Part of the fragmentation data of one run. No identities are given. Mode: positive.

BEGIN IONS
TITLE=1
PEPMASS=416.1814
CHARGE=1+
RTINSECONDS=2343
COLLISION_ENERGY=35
166.0818 2
223.1223 27
251.0301 100
284.0302 2
285.1392 3
297.0298 2
326.1756 4
398.2555 3
END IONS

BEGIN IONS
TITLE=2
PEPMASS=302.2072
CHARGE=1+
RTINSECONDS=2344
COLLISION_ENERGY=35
132.0421 14
142.9970 6
171.0519 100
189.0902 20
239.2419 11
257.2044 35
274.0164 3
284.0480 19
285.1447 5
END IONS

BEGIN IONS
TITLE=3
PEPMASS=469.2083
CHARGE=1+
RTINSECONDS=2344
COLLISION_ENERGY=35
216.1488 4
242.1234 6
260.1598 12
271.1118 16
283.1988 3
288.1327 100
451.1721 27
452.2895 41
459.8936 2
END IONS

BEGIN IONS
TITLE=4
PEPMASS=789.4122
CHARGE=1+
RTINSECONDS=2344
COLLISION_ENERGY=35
576.4261 5
577.3455 100
700.4999 13
770.5280 2
771.4346 6
END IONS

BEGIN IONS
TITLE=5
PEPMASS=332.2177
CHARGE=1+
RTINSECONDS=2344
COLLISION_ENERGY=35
104.8901 3
148.9806 3
174.0332 4
200.9958 75
202.1110 100
205.0577 6
220.2041 6
258.9907 14
286.2867 4
287.2946 12
288.2282 4
305.3270 6
315.1913 41
324.2820 10
END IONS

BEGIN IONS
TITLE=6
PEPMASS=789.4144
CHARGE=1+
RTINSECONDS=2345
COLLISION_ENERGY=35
488.3500 3
559.4202 4
577.3091 100
700.4739 7
771.5112 7
779.8605 6
END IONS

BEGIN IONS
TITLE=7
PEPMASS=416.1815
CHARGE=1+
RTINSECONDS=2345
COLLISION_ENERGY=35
189.0117 46
203.0839 31
223.1048 75
227.1819 37
251.0961 100
257.2070 12
283.1619 11
284.1119 79
285.1348 14
287.2986 50
326.2059 78
397.1687 29
398.3332 19
399.2836 16
END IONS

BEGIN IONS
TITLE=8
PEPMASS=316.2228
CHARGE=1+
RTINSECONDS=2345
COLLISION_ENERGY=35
156.9419 15
184.9370 100
298.0860 5
END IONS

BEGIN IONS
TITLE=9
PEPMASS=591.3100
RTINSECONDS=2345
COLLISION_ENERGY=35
226.1060 3
263.2044 2
378.3074 2
391.2473 100
459.2278 2
476.1974 5
572.3177 4
573.3248 7
581.4916 2
582.6071 2
END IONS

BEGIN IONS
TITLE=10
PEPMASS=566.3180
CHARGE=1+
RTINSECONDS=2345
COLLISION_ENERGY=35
200.9192 13
249.2170 4
253.0366 11
269.1099 7
277.1194 13
314.1003 30
366.2138 32
401.1600 3
432.3483 4
449.1810 15
477.1608 100
530.1242 8
548.3007 19
556.6273 4
END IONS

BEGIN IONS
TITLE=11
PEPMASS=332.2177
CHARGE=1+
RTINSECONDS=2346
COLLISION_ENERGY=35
173.0874 9
201.0201 100
219.1859 15
287.3101 3
296.1573 7
314.1910 16
END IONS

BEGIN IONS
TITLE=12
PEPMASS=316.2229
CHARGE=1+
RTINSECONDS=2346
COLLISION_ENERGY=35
157.0785 13
184.9478 100
298.1475 4
END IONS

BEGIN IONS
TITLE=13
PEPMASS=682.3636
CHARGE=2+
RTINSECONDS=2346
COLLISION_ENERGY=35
299.1218 16
367.2745 6
384.2278 7
412.2225 15
498.3928 6
562.2994 6
622.8786 9
664.5347 8
673.5165 4
934.5390 4
952.5256 100
953.4929 13
1065.5560 8
1136.6389 10
END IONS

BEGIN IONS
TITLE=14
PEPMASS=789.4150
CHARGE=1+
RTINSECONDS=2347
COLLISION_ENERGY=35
341.1447 3
542.2079 3
576.7737 6
577.4122 100
603.2268 2
641.0704 2
700.3589 14
771.3334 4
END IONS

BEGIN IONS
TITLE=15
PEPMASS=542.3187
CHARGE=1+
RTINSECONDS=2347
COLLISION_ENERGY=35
245.0883 100
328.2241 2
357.7308 3
358.3430 20
395.2475 3
399.2767 5
427.1720 35
482.0479 2
523.7471 4
524.3592 7
532.5738 15
533.5462 5
END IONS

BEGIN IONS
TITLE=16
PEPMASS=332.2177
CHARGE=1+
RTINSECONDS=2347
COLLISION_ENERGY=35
173.1054 10
200.9849 100
219.0892 15
287.1694 3
296.1209 5
314.2739 18
END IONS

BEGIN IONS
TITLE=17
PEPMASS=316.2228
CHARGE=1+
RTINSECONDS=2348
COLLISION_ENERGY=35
157.0457 14
184.9421 100
298.0371 4
END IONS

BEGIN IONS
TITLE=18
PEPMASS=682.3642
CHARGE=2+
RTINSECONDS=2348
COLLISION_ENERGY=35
228.1485 4
299.1177 15
384.1924 6
412.2469 11
498.3447 5
562.1546 4
622.9408 9
664.4377 4
665.1017 4
849.4666 4
952.5333 100
953.6014 11
1065.4978 7
1136.5940 6
END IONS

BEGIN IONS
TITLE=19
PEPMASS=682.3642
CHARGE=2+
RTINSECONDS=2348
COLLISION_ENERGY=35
228.1610 3
299.1783 16
367.3084 5
384.2332 8
412.1571 16
498.3197 6
622.9333 10
623.5544 5
664.7037 5
866.4893 4
952.5364 100
953.5078 37
1065.5657 7
1136.6039 5
END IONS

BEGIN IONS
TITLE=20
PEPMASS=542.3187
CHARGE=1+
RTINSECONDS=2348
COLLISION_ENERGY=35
245.0771 100
358.2463 22
395.3173 3
399.3882 3
427.1644 29
523.1843 2
524.1754 9
532.5934 10
533.6616 2
END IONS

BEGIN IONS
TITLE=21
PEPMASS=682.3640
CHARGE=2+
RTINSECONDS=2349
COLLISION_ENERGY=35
299.1606 15
367.3179 5
384.2090 7
412.2014 12
498.3778 4
562.2311 3
623.0715 10
849.5407 3
866.5273 4
934.4644 5
952.5125 100
953.5667 10
1065.5541 10
1136.6333 6
END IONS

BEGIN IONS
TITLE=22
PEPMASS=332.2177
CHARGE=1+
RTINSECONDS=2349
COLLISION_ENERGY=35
173.0574 7
201.0947 100
219.0809 7
286.1176 4
296.2401 4
314.1671 14
END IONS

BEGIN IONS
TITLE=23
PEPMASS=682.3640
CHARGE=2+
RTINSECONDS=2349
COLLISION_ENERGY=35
299.1280 18
384.1968 9
412.1545 18
498.3320 7
614.2283 4
622.9620 12
664.6390 6
673.3759 5
849.3494 4
934.4192 5
952.5274 100
953.5309 46
1065.5920 8
1136.6135 8
END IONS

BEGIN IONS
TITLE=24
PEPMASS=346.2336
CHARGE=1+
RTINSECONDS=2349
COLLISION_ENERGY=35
187.1254 13
215.0229 100
233.2376 4
310.0503 3
328.2356 25
END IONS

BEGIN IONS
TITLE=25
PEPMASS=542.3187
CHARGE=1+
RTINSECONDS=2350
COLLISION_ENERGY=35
245.1594 100
358.2614 24
395.3092 4
399.2864 3
427.1748 35
523.6776 4
524.3769 4
532.1165 4
532.7986 6
533.4945 2
END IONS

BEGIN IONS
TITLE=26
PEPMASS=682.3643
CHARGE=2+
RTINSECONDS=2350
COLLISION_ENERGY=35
228.0780 4
299.1064 18
367.3381 5
384.2460 9
412.1887 15
498.4365 6
622.9291 12
673.5541 5
866.4675 4
934.4717 3
952.5284 100
953.5208 42
1065.5667 6
1136.7249 8
END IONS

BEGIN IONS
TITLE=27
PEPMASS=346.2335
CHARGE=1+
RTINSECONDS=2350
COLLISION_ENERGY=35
187.1250 12
215.0353 100
233.1198 6
310.1065 2
328.2053 24
END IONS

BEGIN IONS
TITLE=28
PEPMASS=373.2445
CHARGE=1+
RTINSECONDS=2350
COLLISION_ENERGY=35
131.9767 6
185.0844 4
188.9722 3
213.9915 3
224.1377 3
225.1187 10
241.2360 5
242.0670 54
260.1339 3
278.1930 18
337.9521 3
355.2676 100
356.1594 62
364.0538 3
END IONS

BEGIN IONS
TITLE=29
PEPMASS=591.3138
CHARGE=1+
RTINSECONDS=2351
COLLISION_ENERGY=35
226.1682 3
391.2584 100
572.3446 2
573.3805 3
END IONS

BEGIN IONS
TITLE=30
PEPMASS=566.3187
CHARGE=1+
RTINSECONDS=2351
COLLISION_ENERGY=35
201.0383 8
249.0942 3
253.1035 11
269.1395 8
277.1157 13
314.2491 29
366.2336 30
432.2302 6
449.2854 16
459.0941 6
477.1561 100
530.3074 7
547.3662 3
548.3090 18
END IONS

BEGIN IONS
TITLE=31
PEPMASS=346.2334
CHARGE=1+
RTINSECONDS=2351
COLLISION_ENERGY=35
187.1080 9
215.0186 100
233.0873 6
310.2034 3
328.2831 21
END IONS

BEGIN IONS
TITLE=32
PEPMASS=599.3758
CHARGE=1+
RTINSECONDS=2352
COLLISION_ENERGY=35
203.1209 4
239.0989 6
284.0977 22
316.1156 4
352.2750 2
368.7062 3
369.3374 14
397.1838 100
429.3237 2
484.3652 2
494.3768 5
581.3273 5
589.8607 3
END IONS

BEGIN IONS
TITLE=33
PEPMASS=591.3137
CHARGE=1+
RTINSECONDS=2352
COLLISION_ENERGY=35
226.0670 3
391.2326 100
572.2491 2
573.3395 3
END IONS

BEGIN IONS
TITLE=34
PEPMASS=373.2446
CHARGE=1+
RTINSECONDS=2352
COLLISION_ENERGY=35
132.0354 4
185.0474 2
225.1136 8
242.1118 63
260.1844 2
278.1487 12
355.2787 100
356.1387 46
363.9203 3
END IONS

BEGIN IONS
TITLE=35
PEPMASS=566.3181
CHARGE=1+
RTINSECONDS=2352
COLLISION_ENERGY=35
201.0560 6
253.0739 13
269.1581 7
277.0878 12
314.0757 28
366.1581 29
432.1731 6
435.0961 3
449.2199 18
459.0061 3
477.1702 100
520.3701 3
530.2291 8
548.1911 19
END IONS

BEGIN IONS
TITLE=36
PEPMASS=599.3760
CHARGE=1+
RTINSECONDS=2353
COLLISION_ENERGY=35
203.1308 4
239.1643 7
284.1157 21
316.2556 4
369.1996 18
397.1834 100
429.2943 2
494.3715 5
580.4160 2
581.3188 5
589.6483 3
END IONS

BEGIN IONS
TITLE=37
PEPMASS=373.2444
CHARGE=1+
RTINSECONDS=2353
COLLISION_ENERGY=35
132.0566 7
225.1775 9
242.0960 73
278.2098 9
338.0805 6
355.2958 100
356.1800 60
END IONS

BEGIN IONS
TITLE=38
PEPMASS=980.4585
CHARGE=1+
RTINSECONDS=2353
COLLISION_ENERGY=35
460.2234 11
556.3177 12
573.3625 20
591.3736 12
684.3204 14
686.3752 16
702.4309 41
720.3872 45
738.4127 32
797.4333 14
805.4539 15
815.3873 77
833.4686 100
962.4963 52
END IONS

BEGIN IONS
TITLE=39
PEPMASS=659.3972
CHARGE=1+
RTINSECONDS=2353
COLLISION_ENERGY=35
342.1762 3
413.2559 2
423.3882 2
441.2338 20
447.2251 4
455.2128 8
526.2866 11
535.4656 4
536.2960 7
540.3540 3
554.2885 100
609.9592 2
641.3925 7
END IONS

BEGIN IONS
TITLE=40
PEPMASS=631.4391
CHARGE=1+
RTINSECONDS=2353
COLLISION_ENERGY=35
316.3170 15
387.2274 30
415.2409 100
496.2443 20
500.4166 23
512.3221 11
514.5749 16
518.3754 9
522.4380 96
563.4807 10
595.1249 12
613.3378 70
614.3824 10
622.4396 10
END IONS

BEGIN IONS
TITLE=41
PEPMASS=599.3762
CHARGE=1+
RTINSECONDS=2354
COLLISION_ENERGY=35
203.1530 3
239.0491 7
284.1331 21
316.1973 4
369.1978 21
397.1441 100
429.2711 3
494.3062 5
581.3740 5
589.8119 2
END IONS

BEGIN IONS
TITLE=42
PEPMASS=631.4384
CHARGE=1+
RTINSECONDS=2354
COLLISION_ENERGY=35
316.3100 19
387.2437 21
415.2505 86
482.1291 26
513.3026 22
514.2348 17
522.3846 44
533.7172 18
596.1788 18
598.1992 22
613.2060 100
614.4807 44
619.5965 31
621.9826 49
END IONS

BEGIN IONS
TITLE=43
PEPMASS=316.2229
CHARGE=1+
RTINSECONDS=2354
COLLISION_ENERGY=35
142.0891 3
158.1386 7
163.9837 5
165.9249 2
185.0193 64
186.1050 100
203.9883 2
227.9664 3
244.9545 10
293.6879 4
294.3534 3
299.1331 6
301.1133 12
307.7379 5
END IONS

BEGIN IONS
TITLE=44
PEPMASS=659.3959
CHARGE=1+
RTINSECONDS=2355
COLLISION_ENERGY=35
342.1291 4
411.1637 2
430.2402 3
441.2195 22
447.3124 2
455.2167 8
526.3065 12
536.2657 8
540.2689 4
554.2667 100
640.5930 2
641.4337 7
END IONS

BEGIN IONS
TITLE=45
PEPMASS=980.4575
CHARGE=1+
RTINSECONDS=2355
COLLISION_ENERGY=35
486.1978 12
573.1134 28
669.3367 12
684.3657 14
686.3770 14
702.4387 47
720.3600 52
738.3535 30
797.4114 20
805.3014 13
815.3633 86
833.4651 100
961.7640 13
962.5604 48
END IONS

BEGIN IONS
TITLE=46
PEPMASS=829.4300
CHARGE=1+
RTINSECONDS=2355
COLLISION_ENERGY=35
484.3946 20
496.2442 10
522.3397 6
524.2096 29
542.3434 19
593.3041 6
597.4398 6
605.3686 6
623.4096 88
641.3774 100
694.4025 84
712.3884 99
793.5106 15
811.4666 52
END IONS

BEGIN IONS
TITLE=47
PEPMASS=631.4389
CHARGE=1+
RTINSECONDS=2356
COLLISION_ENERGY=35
217.0444 6
245.0872 5
316.1134 49
387.2229 27
415.1332 100
451.5278 5
457.0986 5
500.1937 17
512.2684 6
514.2107 18
522.5408 43
609.5458 6
613.3788 32
622.3775 15
END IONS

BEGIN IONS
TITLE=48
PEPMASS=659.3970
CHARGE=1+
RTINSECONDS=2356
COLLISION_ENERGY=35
342.1467 4
411.3749 2
413.1197 2
423.2674 2
441.2846 20
447.2206 2
455.2686 8
526.3072 10
535.7599 5
536.4014 5
540.5400 3
554.2731 100
641.3908 7
END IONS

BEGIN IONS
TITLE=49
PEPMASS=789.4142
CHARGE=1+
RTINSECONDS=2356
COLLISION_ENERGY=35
577.3370 100
578.4412 45
700.4062 10
701.5073 5
771.3564 2
772.3969 2
END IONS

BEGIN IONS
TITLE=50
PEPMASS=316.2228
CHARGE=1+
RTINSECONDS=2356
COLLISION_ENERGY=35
157.0338 5
158.1009 17
169.1522 6
174.1359 3
184.9597 70
186.0622 100
213.8513 2
230.1518 4
231.2366 7
279.1985 5
293.8241 3
299.3372 14
301.9615 3
308.0630 8
END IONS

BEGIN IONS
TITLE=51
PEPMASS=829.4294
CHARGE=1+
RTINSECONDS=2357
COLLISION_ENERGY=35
484.3109 19
496.3452 10
522.3597 6
524.2667 33
542.2513 18
593.3441 11
597.2687 6
623.4105 92
641.3371 97
694.3651 81
712.4036 100
793.4994 16
810.7486 10
811.5124 51
END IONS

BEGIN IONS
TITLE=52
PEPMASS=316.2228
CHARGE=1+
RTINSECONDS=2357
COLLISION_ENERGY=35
141.1137 4
158.0487 5
184.9756 74
186.0398 100
197.0703 5
228.8870 7
246.1902 8
271.2867 5
283.0396 7
292.3085 5
299.2849 5
300.3164 7
301.2363 8
308.2866 5
END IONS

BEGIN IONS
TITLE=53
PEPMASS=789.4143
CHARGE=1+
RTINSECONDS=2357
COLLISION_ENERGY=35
577.3043 100
578.3520 38
700.3901 10
701.3802 4
771.4114 3
END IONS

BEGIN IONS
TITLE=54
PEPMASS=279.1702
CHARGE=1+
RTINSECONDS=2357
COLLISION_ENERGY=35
85.9015 49
120.0234 6
165.9846 100
233.1759 18
250.8468 6
261.1661 17
END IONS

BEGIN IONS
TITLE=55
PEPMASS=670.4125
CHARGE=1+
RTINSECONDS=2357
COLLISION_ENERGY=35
227.1109 13
274.1934 82
284.1018 7
298.1744 32
369.1151 41
373.1765 6
397.2361 100
444.2063 6
488.3964 9
494.4418 9
595.4185 9
651.6334 6
652.4365 35
661.2787 6
END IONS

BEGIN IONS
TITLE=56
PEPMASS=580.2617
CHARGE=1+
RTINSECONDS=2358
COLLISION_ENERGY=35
187.0106 5
263.1479 5
302.1675 5
318.0884 4
377.2114 7
386.1098 5
403.1480 10
421.2433 8
431.1649 44
449.1960 100
534.3708 5
544.2730 13
561.3499 7
562.3370 34
END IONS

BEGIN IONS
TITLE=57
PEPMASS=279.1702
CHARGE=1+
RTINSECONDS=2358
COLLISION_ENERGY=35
85.9992 46
120.0378 4
166.0743 100
233.1083 13
250.8220 4
261.1332 14
END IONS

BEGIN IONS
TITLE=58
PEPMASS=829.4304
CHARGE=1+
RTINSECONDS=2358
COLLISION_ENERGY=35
484.3351 17
524.2943 38
542.2935 9
600.4023 10
623.3539 77
641.3824 72
644.5987 7
645.6356 9
694.4070 70
712.3682 100
785.4335 7
793.4039 18
810.7255 13
811.5216 40
END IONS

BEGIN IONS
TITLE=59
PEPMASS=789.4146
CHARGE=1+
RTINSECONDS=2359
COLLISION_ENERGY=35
577.3374 100
578.3391 36
700.3612 10
701.3990 4
771.3022 2
772.4006 2
END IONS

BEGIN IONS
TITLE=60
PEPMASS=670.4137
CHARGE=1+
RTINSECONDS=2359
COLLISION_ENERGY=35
227.0294 16
274.1961 100
284.1017 9
298.1580 28
369.2767 41
396.6769 9
397.2988 97
486.3149 8
488.2955 13
494.4374 8
556.0864 12
595.4413 14
651.6609 14
652.4298 26
END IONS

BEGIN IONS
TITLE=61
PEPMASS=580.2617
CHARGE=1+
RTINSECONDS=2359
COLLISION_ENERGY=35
186.9921 6
302.1689 5
318.2484 6
320.2184 4
377.2343 8
386.1293 4
403.2053 7
421.2267 10
431.1452 37
449.1991 100
534.3197 5
544.2191 12
561.4213 8
562.2867 36
END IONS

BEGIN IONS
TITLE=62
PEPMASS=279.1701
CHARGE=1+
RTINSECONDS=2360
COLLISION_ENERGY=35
85.9928 51
120.0541 2
166.0443 100
233.1226 14
261.0596 15
END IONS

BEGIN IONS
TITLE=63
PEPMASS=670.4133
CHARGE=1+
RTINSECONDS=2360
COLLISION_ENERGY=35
226.9689 12
274.1263 89
298.1660 36
369.2653 48
373.2590 8
397.2526 100
444.3038 9
486.2016 6
494.3642 6
555.7878 7
595.3704 12
604.6448 6
652.3214 24
658.7027 5
END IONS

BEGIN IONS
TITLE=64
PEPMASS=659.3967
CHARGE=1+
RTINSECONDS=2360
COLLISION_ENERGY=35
441.2712 21
442.3149 16
447.1348 5
455.2409 8
456.3223 7
526.3890 10
527.3264 10
536.3242 7
537.4041 4
541.3414 4
554.3223 100
555.3148 93
641.5026 6
642.4552 10
END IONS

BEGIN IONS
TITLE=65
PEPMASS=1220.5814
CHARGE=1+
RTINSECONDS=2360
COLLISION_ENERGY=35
915.4615 18
916.5261 20
933.4873 23
997.4867 23
998.5071 18
1014.4717 50
1015.4352 70
1032.4756 100
1068.3103 15
1085.5264 43
1086.5454 49
1103.4373 98
1202.5310 63
1203.4991 15
END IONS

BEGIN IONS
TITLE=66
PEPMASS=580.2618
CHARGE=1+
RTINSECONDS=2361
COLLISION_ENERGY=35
187.0891 6
263.0330 4
302.0979 5
318.2095 5
320.2235 4
359.2178 4
377.2277 8
403.1837 10
421.2956 7
431.1629 45
449.1611 100
544.2445 10
561.2285 7
562.2715 39
END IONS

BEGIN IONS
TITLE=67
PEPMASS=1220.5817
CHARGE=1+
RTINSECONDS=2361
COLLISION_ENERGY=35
484.3360 19
915.4966 23
916.4436 16
933.4426 22
997.5070 26
998.4219 22
1014.4535 49
1015.5182 69
1032.4561 100
1085.4171 34
1086.5182 42
1103.4561 93
1202.5028 61
1203.5645 12
END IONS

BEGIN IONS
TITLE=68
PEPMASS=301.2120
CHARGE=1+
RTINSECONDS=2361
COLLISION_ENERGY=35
123.9410 2
142.0255 100
255.1551 9
283.1955 7
END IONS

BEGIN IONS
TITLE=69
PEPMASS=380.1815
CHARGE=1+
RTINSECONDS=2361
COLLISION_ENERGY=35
169.0424 7
197.0835 39
215.1136 11
223.0496 11
235.0724 12
263.0802 65
317.0957 3
344.1180 3
362.2069 100
END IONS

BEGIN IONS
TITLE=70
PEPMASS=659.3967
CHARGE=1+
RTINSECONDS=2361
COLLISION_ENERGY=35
411.2487 2
441.2472 16
442.2491 6
455.1679 7
456.1852 3
526.2880 9
527.2921 3
536.2765 5
537.3273 3
540.3188 3
554.2786 100
555.2750 40
641.3512 7
642.3619 5
END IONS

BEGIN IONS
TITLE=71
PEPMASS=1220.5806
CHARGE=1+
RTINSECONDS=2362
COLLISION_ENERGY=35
484.3802 18
916.4097 26
933.4075 21
997.4076 27
998.3539 15
1014.4949 43
1015.4504 63
1032.4504 97
1068.3003 14
1085.4863 32
1086.4810 44
1103.5591 100
1202.6360 46
1203.5468 17
END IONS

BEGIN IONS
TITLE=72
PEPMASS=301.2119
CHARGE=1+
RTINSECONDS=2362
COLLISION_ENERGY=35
124.0005 5
141.9866 100
255.2029 7
283.2442 7
END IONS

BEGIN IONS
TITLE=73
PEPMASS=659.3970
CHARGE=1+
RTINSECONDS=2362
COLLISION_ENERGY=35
348.2524 3
441.2268 17
442.2740 6
447.1801 3
455.1871 8
456.2855 3
526.2551 9
527.2911 4
536.3254 4
540.3102 3
554.2723 100
555.2995 36
641.3683 5
642.3416 5
END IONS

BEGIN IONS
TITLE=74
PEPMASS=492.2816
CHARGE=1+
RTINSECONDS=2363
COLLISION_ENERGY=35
198.9985 13
246.0941 4
256.0836 3
276.1831 34
277.1082 28
279.1135 8
280.0928 9
294.1758 100
327.1423 81
360.0246 3
393.4634 4
474.2433 20
475.2665 8
482.8260 3
END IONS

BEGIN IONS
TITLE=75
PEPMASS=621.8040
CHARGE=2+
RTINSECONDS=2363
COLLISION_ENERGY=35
227.1684 4
499.9160 3
508.8621 100
509.8728 2
542.3928 2
556.2740 10
604.4892 2
612.7869 3
722.1560 2
736.5358 2
948.4073 2
998.4413 5
1016.4489 41
1017.6047 7
END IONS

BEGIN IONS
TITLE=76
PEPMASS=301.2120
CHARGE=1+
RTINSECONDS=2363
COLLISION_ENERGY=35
124.1006 3
142.0094 100
255.2371 7
283.1729 9
END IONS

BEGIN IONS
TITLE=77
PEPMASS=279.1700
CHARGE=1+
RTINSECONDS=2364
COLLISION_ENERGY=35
85.9197 63
86.9556 23
119.9666 6
121.1153 3
165.9614 100
167.1130 68
233.1250 6
234.1645 16
261.0378 9
262.1585 21
END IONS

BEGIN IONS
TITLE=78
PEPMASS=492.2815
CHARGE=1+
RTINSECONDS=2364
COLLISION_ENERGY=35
171.1047 3
199.0366 9
276.1594 36
277.1971 22
279.1409 5
280.1806 13
294.1953 100
327.2070 84
360.0991 5
382.4626 9
393.3149 3
446.1989 3
474.2268 20
475.3250 5
END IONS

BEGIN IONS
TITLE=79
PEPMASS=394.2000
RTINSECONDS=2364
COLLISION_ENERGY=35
119.8999 3
166.0700 11
229.0610 22
247.0905 10
263.0744 7
277.1396 3
281.1958 100
330.1465 7
348.2441 10
358.1223 3
359.2011 4
376.1897 29
END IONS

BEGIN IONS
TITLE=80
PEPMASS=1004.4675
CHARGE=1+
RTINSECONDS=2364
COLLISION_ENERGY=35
358.1616 10
587.4396 18
611.3433 9
612.4902 8
708.2687 9
716.3606 14
725.3055 69
726.4480 29
743.3404 75
744.3387 75
761.2915 100
830.5189 56
986.3005 30
987.3898 18
END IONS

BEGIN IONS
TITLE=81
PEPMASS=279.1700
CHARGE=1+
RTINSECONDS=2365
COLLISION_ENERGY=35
85.9534 63
87.0367 12
165.9680 100
167.0184 53
233.1154 6
234.1737 14
251.9592 3
261.1149 8
262.0531 13
END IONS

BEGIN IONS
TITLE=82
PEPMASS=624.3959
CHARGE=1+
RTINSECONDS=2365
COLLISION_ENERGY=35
328.2917 22
383.1753 37
509.5670 45
510.3361 59
511.0046 54
550.9535 21
558.3332 33
567.5654 22
575.8340 20
588.0906 52
605.5901 24
606.3765 91
614.9264 100
615.9575 25
END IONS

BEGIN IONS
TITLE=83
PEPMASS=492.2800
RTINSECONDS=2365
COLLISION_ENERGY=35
198.9910 13
263.2837 3
276.1787 39
277.1443 27
279.2163 19
280.2267 8
294.1609 100
327.2280 85
360.1931 4
382.2033 17
382.9339 9
474.2422 20
475.3962 6
482.9413 3
END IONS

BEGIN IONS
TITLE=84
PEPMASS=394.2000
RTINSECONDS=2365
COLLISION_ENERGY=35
119.8907 4
166.1067 11
229.0047 19
247.0925 11
262.9860 7
277.1068 3
281.1723 100
330.1401 8
348.2526 10
358.0914 3
359.1431 4
376.2676 19
END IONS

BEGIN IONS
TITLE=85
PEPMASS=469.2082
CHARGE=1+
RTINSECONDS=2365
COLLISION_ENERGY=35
215.9910 4
242.1275 6
260.0958 11
271.1714 9
288.0674 100
433.1464 3
451.2762 29
452.3029 41
460.0494 3
END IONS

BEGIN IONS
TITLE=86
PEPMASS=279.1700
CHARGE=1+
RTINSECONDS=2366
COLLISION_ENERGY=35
85.9430 65
87.0299 19
119.9806 2
166.0284 100
167.0242 57
233.1812 9
234.1375 12
251.7724 3
261.2479 8
262.1796 13
END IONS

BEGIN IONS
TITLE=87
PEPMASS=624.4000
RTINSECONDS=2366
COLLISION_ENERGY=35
383.2072 43
459.0594 29
493.2610 26
510.1656 100
510.9695 43
558.2862 29
567.4028 32
580.8706 32
588.4170 38
605.5656 42
606.4301 84
607.4996 20
612.3097 27
615.4296 37
END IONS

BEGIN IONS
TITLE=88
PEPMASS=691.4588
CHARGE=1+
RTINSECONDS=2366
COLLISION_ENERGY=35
316.0805 34
517.5389 30
525.5466 29
553.4995 29
560.3217 37
611.1038 26
632.0530 28
633.8401 32
647.2104 32
668.7058 31
673.3701 100
674.5011 46
675.3677 54
681.9576 33
END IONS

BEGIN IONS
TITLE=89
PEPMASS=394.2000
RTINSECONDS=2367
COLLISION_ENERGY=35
120.0506 3
166.0903 10
228.2509 2
229.0466 20
247.0844 12
263.0361 7
281.1118 100
330.1527 7
348.2211 14
349.3376 2
358.0708 3
359.1655 4
375.4490 2
376.2682 23
END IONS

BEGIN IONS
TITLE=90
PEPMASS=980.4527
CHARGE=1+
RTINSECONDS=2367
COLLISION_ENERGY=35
556.2555 15
573.1978 27
702.3007 46
705.4722 30
720.3395 56
738.3617 34
762.5595 27
797.3499 19
805.2990 15
815.3980 82
833.4728 100
961.6589 22
962.5569 70
963.6775 19
END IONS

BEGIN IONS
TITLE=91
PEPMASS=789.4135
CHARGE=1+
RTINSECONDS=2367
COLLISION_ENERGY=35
577.3259 100
700.4301 9
771.3879 2
END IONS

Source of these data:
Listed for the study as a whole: food metagenome, blank sample
Acquired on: LTQ-FT (Thermo Fisher Scientific)
Run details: organism: food metagenome; food: Natto
Data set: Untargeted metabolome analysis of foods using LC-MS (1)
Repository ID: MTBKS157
